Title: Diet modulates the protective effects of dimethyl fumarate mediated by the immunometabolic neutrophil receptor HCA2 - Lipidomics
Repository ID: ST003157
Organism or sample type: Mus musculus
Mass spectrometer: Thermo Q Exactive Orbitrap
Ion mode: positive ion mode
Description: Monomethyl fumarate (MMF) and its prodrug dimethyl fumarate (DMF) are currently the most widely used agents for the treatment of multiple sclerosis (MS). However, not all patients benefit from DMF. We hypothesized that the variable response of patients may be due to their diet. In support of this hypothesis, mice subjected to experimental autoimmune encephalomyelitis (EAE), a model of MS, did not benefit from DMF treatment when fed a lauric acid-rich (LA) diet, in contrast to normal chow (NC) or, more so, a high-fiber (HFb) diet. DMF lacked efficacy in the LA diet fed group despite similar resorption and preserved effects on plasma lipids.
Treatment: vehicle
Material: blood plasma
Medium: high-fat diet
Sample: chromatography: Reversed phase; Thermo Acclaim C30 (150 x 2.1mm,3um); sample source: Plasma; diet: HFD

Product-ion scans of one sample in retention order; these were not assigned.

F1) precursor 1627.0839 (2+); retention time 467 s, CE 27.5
- ++++ over 50%: 595.470,645.491,646.494
- +++ 20 to 50%: 294.549,426.852,615.438,625.071,707.257,769.486,778.543,828.561,1373.972,1763.056,2700.752

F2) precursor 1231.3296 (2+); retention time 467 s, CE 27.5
- ++++ over 50%: 645.487
- +++ 20 to 50%: 646.491,769.480,828.553
- ++ 5 to 20%: 337.276,623.505,770.484,829.561

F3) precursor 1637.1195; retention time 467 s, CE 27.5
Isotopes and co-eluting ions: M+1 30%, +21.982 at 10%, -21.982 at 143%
- ++++ over 50%: 184.074,645.487,646.491,647.493
- +++ 20 to 50%: 146.982,769.484,770.485
- ++ 5 to 20%: 595.472,623.505,648.497,771.486,828.544,829.563,830.564

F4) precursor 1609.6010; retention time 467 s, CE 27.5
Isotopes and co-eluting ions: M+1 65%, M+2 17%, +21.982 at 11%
- ++++ over 50%: 645.487
- +++ 20 to 50%: 146.982,595.474,646.491,769.480,828.550
- ++ 5 to 20%: 184.075,198.090,596.476,619.477,623.509,719.469,770.487,778.546

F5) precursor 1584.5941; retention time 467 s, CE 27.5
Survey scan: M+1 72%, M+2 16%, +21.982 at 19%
- ++++ over 50%: 595.471,645.487
- +++ 20 to 50%: 146.982,719.464,769.480,778.536,828.554
- ++ 5 to 20%: 198.089,573.489,596.474,623.510,646.492
- + up to 5%: 720.471,770.489

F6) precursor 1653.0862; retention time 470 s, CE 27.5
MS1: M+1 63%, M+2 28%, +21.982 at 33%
- ++++ over 50%: 146.981,595.474,645.484,646.492,828.545
- +++ 20 to 50%: 172.268,829.562

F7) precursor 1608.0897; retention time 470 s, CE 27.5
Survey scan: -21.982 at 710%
- ++++ over 50%: 146.982,619.470,645.486
- +++ 20 to 50%: 184.073,680.733,769.475,898.891
- ++ 5 to 20%: 111.230,120.826,125.197,144.350,161.898,183.474,262.382

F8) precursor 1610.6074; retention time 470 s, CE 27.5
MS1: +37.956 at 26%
- ++++ over 50%: 146.982,184.074,645.487
- +++ 20 to 50%: 621.492,646.489,769.476,828.563
- ++ 5 to 20%: 413.458,597.821,647.491,770.489,779.546,804.554,829.562

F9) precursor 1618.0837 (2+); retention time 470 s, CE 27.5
- ++++ over 50%: 317.635,494.045,646.489

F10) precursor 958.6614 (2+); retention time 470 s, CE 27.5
- ++++ over 50%: 309.279
- ++ 5 to 20%: 133.086,184.707,206.827,309.310,310.283,370.757,411.965,508.714,1603.282,1875.604
- + up to 5%: 139.719,141.499,162.342

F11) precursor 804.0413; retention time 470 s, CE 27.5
- ++++ over 50%: 184.074
- ++ 5 to 20%: 86.097,146.982,620.475
- + up to 5%: 621.485

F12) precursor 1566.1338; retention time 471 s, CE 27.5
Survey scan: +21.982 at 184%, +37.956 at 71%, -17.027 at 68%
- ++++ over 50%: 184.074
- ++ 5 to 20%: 113.732,134.985,185.077,186.079,191.959,347.966,474.844,514.580,524.831

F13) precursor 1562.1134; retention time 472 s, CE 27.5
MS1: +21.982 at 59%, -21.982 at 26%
- ++++ over 50%: 184.074
- ++ 5 to 20%: 185.077

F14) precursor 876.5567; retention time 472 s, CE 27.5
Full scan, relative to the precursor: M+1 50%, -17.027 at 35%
- ++++ over 50%: 91.952
- ++ 5 to 20%: 69.074,333.983,485.363,751.697,759.852

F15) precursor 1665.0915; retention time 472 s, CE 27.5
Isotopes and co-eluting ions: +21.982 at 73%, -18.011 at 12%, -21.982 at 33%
- ++++ over 50%: 184.074
- ++ 5 to 20%: 185.077
- + up to 5%: 125.000,146.982,621.495

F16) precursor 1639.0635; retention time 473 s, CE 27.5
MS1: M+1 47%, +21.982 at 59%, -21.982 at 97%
- ++++ over 50%: 184.074
- +++ 20 to 50%: 146.982,595.471,596.481
- ++ 5 to 20%: 153.269,159.587,184.060,270.235,285.811,293.207,514.731,519.085,720.482,779.548

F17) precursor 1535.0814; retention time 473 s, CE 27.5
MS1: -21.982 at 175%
- ++++ over 50%: 146.982,595.467
- +++ 20 to 50%: 151.910,168.841,184.074,224.677,258.630,596.476,626.102,671.660,778.525,1277.620,1521.907
- ++ 5 to 20%: 165.817

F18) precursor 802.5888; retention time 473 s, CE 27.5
- ++++ over 50%: 146.982,184.074,619.471
- +++ 20 to 50%: 86.097
- ++ 5 to 20%: 91.950,597.487,743.462
- + up to 5%: 135.116,579.477,683.081

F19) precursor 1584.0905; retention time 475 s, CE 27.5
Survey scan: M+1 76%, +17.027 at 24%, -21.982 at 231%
- ++++ over 50%: 146.982,184.074,595.472,619.472,621.490,645.491
- +++ 20 to 50%: 265.413,275.294,279.427,506.185,565.801,778.543,802.536,828.558

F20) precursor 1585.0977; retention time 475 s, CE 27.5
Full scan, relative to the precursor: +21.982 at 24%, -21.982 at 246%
- ++++ over 50%: 146.982,621.488
- +++ 20 to 50%: 184.073,599.512,619.474,645.491,745.481,804.556
- ++ 5 to 20%: 198.090,596.477,622.495,654.995,801.101,912.357

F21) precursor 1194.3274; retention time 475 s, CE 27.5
- ++++ over 50%: 146.983,621.484
- +++ 20 to 50%: 86.096,91.948,91.954,118.963,645.482,732.647,787.671,825.337
- ++ 5 to 20%: 91.872

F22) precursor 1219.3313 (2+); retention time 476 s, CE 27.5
- ++++ over 50%: 621.488,645.490
- +++ 20 to 50%: 745.478,804.561,828.561,1367.250,2361.067
- ++ 5 to 20%: 204.911,245.975,438.763,539.909,602.410

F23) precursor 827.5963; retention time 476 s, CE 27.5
- ++++ over 50%: 184.074
- +++ 20 to 50%: 91.951
- ++ 5 to 20%: 86.097,185.078
- + up to 5%: 83.009,319.787,751.133

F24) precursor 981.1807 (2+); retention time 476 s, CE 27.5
- ++++ over 50%: 309.280
- +++ 20 to 50%: 310.284,1791.701
- ++ 5 to 20%: 178.127,198.058,235.623,638.875

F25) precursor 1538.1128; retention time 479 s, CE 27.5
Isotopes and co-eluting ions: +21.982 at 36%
- ++++ over 50%: 184.074

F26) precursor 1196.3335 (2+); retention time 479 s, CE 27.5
- ++++ over 50%: 621.487,622.491,745.480,804.554
- +++ 20 to 50%: 746.483,805.557
- ++ 5 to 20%: 465.239,599.506,600.509,623.492,747.486,806.562
- + up to 5%: 198.089

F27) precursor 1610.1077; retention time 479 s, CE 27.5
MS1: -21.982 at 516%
- ++++ over 50%: 621.487,645.487
- +++ 20 to 50%: 146.982,745.480,769.483,804.554,828.557
- ++ 5 to 20%: 184.074,198.089,599.506,622.490,696.687,918.536
- + up to 5%: 465.238

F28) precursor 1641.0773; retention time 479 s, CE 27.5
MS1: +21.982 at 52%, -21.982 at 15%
- ++++ over 50%: 184.074
- ++ 5 to 20%: 185.078
- + up to 5%: 621.490

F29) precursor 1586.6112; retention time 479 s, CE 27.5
- ++++ over 50%: 621.487
- +++ 20 to 50%: 146.982,599.505,745.481,804.554
- ++ 5 to 20%: 622.491,746.484,805.560
- + up to 5%: 184.074,198.090,465.241

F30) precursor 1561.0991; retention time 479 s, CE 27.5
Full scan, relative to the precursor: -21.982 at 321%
- ++++ over 50%: 146.982,595.474,596.476,621.490,622.492
- +++ 20 to 50%: 184.074,573.495,719.470,720.459,745.477,746.475,778.538,805.546,1056.061

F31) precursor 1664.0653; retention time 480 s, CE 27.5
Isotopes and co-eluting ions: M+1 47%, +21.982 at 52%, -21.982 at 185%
- ++++ over 50%: 184.074,621.490
- +++ 20 to 50%: 146.982,622.492,804.559
- ++ 5 to 20%: 304.795,341.693,547.932,595.468,599.503,745.483,746.490,1050.369,1602.527

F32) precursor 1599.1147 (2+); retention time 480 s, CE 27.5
- ++++ over 50%: 621.487,745.480,804.555,805.560
- +++ 20 to 50%: 599.510,622.488,645.488,746.484,828.558
- ++ 5 to 20%: 769.470,770.475,829.564,2431.999,2859.875

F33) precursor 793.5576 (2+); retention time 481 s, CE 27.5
- ++++ over 50%: 184.074
- +++ 20 to 50%: 610.486
- ++ 5 to 20%: 134.698,148.451,159.676,172.414,184.336,185.077,294.389,793.554,1104.307,1106.122,1268.788

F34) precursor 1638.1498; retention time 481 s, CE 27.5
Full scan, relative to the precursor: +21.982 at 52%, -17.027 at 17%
- ++++ over 50%: 184.074
- ++ 5 to 20%: 146.982,185.077,621.486
- + up to 5%: 745.472,804.565

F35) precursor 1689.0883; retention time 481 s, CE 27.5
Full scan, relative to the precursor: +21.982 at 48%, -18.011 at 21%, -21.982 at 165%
- ++++ over 50%: 146.982,621.487,622.491
- +++ 20 to 50%: 184.074,599.508,745.479,746.487,804.555
- ++ 5 to 20%: 303.738,600.511,805.558,925.149,941.487
- + up to 5%: 180.535

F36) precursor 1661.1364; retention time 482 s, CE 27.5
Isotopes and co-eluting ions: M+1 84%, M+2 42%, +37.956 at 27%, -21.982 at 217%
- ++++ over 50%: 146.982,621.487,695.502,696.507
- +++ 20 to 50%: 599.507,622.490,745.483,804.557
- ++ 5 to 20%: 645.492,746.494,778.652,819.496,835.578,1390.745

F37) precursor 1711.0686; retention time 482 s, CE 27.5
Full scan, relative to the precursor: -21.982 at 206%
- ++++ over 50%: 146.982,621.486
- +++ 20 to 50%: 184.074,622.495,745.486,804.556
- ++ 5 to 20%: 345.237,507.394,599.509,633.475,746.491,754.218,974.234,1612.116

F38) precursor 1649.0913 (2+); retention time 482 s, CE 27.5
- ++++ over 50%: 621.488,745.477,804.553
- +++ 20 to 50%: 805.567
- ++ 5 to 20%: 238.939,242.436,245.261,392.852,622.488,623.502,746.490,949.734,1545.068,1721.886

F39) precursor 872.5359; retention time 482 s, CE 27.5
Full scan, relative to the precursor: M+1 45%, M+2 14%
- ++++ over 50%: 146.982,621.487
- +++ 20 to 50%: 86.097,599.506,745.481,804.557
- ++ 5 to 20%: 69.054,91.951
- + up to 5%: 95.086,465.237

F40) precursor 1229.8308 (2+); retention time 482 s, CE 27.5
- ++++ over 50%: 621.487,745.480,804.557
- +++ 20 to 50%: 599.505,622.491,805.562
- ++ 5 to 20%: 242.634,265.971,326.600,746.487,752.132,756.481,910.480,1343.989

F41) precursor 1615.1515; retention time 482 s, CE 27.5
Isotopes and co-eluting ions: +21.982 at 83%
- ++++ over 50%: 184.074
- ++ 5 to 20%: 146.981,185.077,622.489,749.643,927.863
- + up to 5%: 621.484,692.330,772.464,804.547,853.832,880.481,1087.656,1196.015

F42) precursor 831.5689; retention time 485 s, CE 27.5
- ++++ over 50%: 184.074
- ++ 5 to 20%: 86.097,185.078
- + up to 5%: 91.952

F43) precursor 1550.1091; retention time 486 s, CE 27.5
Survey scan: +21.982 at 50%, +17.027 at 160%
- ++++ over 50%: 184.074
- ++ 5 to 20%: 134.149,178.113,194.035,220.104,239.724,255.577,420.864,438.873,472.665,973.504,1178.819,1508.776
- + up to 5%: 201.685

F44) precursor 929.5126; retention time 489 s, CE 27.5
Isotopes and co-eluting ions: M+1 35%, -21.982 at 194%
- ++++ over 50%: 286.991
- ++ 5 to 20%: 89.060,91.954,469.773,644.197,808.812,929.504

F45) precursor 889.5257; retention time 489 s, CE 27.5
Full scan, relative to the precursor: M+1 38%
- ++++ over 50%: 91.950,146.982,621.482
- +++ 20 to 50%: 86.097,118.020,599.502,706.550,745.481,804.543
- ++ 5 to 20%: 79.075,131.926,193.819

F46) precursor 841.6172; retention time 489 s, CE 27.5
- ++++ over 50%: 91.950,184.074
- +++ 20 to 50%: 119.091,158.173,217.169,248.728,276.038,406.817,637.032,792.930

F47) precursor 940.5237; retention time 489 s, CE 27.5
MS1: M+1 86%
- ++++ over 50%: 86.097,91.950,146.982,621.489
- +++ 20 to 50%: 91.955,745.475
- ++ 5 to 20%: 81.097,372.947,448.278,508.906,576.512,599.513

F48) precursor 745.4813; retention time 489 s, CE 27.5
- ++++ over 50%: 184.074
- ++ 5 to 20%: 185.078
- + up to 5%: 86.097

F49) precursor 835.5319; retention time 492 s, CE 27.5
- ++++ over 50%: 184.074
- +++ 20 to 50%: 185.078
- ++ 5 to 20%: 86.097,91.951,146.983,186.079,584.477

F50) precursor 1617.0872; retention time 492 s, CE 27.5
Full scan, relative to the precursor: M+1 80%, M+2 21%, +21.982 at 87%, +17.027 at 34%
- ++++ over 50%: 184.074
- ++ 5 to 20%: 146.982,214.802,232.962,237.035,263.690,578.146,648.842,648.981,814.752,816.471,1444.380

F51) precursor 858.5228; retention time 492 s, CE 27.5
- ++++ over 50%: 184.074
- ++ 5 to 20%: 185.078,186.078,283.022
- + up to 5%: 86.097,91.952

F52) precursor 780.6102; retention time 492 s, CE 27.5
- ++++ over 50%: 184.074
- ++ 5 to 20%: 86.097,146.982,597.479
- + up to 5%: 596.474

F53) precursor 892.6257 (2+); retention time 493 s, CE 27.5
- ++++ over 50%: 309.280
- ++ 5 to 20%: 133.086,199.816,211.361,282.942,608.869,635.337,723.516,786.676

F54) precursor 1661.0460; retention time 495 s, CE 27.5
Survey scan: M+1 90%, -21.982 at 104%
- ++++ over 50%: 146.982,595.475
- +++ 20 to 50%: 213.393,328.011,465.829,537.653,543.202,573.497,599.669,645.489,719.463,1013.211,1124.573,1590.166

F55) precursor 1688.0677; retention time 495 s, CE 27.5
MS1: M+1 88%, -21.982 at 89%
- ++++ over 50%: 146.982,155.170,194.873,259.069,289.622,361.024,495.183,745.481
- +++ 20 to 50%: 141.606,146.706

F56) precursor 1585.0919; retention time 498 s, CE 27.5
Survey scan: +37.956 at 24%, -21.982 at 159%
- ++++ over 50%: 146.982,595.471,596.478,645.488,646.494
- +++ 20 to 50%: 452.509,720.472,778.548,876.370,1218.215,1219.466
- ++ 5 to 20%: 184.074,417.282,769.482

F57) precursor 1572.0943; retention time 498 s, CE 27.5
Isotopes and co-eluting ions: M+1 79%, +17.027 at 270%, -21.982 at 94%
- ++++ over 50%: 184.074
- +++ 20 to 50%: 146.982,583.471,595.473
- ++ 5 to 20%: 135.718,197.830,265.646,301.390,568.378,645.479,1412.299

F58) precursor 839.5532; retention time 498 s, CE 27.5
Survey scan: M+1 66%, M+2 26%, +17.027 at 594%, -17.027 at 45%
- ++++ over 50%: 91.951
- +++ 20 to 50%: 60.019,91.956,146.983,185.042,224.879,309.276,376.685
- ++ 5 to 20%: 82.933,86.097

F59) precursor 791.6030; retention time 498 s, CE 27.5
- ++++ over 50%: 184.074
- ++ 5 to 20%: 86.097,91.952
- + up to 5%: 146.982,608.475

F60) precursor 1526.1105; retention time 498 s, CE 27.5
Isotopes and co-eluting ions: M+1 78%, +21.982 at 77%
- ++++ over 50%: 184.074
- ++ 5 to 20%: 659.784
- + up to 5%: 146.926,154.274,210.314,226.799,229.493,279.049,299.793
